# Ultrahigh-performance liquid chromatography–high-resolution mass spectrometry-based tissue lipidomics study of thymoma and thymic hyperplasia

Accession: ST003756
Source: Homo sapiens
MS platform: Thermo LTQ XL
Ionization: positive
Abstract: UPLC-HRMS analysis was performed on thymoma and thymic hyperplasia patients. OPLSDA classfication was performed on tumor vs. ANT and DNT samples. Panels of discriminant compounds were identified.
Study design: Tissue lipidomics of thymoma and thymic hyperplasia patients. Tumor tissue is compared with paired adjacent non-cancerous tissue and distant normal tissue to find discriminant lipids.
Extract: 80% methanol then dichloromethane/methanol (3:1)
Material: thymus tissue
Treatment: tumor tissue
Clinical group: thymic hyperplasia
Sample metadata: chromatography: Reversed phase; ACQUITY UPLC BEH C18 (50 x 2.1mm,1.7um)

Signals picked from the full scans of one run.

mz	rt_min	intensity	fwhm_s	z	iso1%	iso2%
706.505	6.63	4.0e3	10	-	-	-
725.553	6.64	4.7e4	12	1	33	-
175.896	6.64	1.1e4	14	-	-	-
841.521	6.64	8.2e3	15	1	38	-
176.146	6.64	4.9e3	12	-	-	-
703.849	6.64	3.9e3	12	2	88	-
704.543	6.66	2.3e4	10	-	-	-
715.549	6.66	1.9e4	9	2	89	-
703.614	6.68	3.1e4	9	1	36	-
703.532	6.68	2.6e4	15	1	48	-
703.646	6.68	1.0e4	12	1	53	-
703.484	6.68	9.5e3	11	1	43	-
703.461	6.68	6.8e3	9	1	42	-
703.763	6.68	4.9e3	11	-	-	-
184.073	6.68	4.8e3	18	-	-	-
703.396	6.68	4.3e3	9	3	109	-
703.634	6.69	2.3e4	12	1	43	-
196.823	6.69	8.6e3	8	-	-	-
703.452	6.69	8.6e3	10	1	33	-
703.691	6.69	8.1e3	14	1	43	-
703.706	6.69	8.0e3	12	1	40	-
766.537	6.69	6.0e3	15	1	51	-
707.556	6.69	4.7e3	12	-	-	-
722.544	6.69	4.6e3	10	-	-	-
907.679	6.69	4.3e3	12	1	65	-
745.540	6.69	4.0e3	12	1	67	-
862.622	6.71	6.1e4	10	1	37	9
612.590	6.71	1.1e4	10	1	44	-
704.635	6.71	8.8e3	12	-	-	-
786.523	6.71	6.1e3	28	1	69	-
775.540	6.71	4.6e3	16	-	-	-
716.581	6.73	4.4e3	10	-	-	-
581.560	6.76	3.7e4	9	1	35	-
755.050	6.76	4.7e3	9	-	-	-
196.826	6.78	8.9e3	6	-	-	-
682.575	6.78	5.0e3	9	-	-	-
782.605	6.81	3.6e4	12	1	46	15
782.528	6.81	2.9e4	12	1	55	18
782.626	6.81	1.6e4	11	1	46	29
768.588	6.81	1.3e4	16	1	52	-
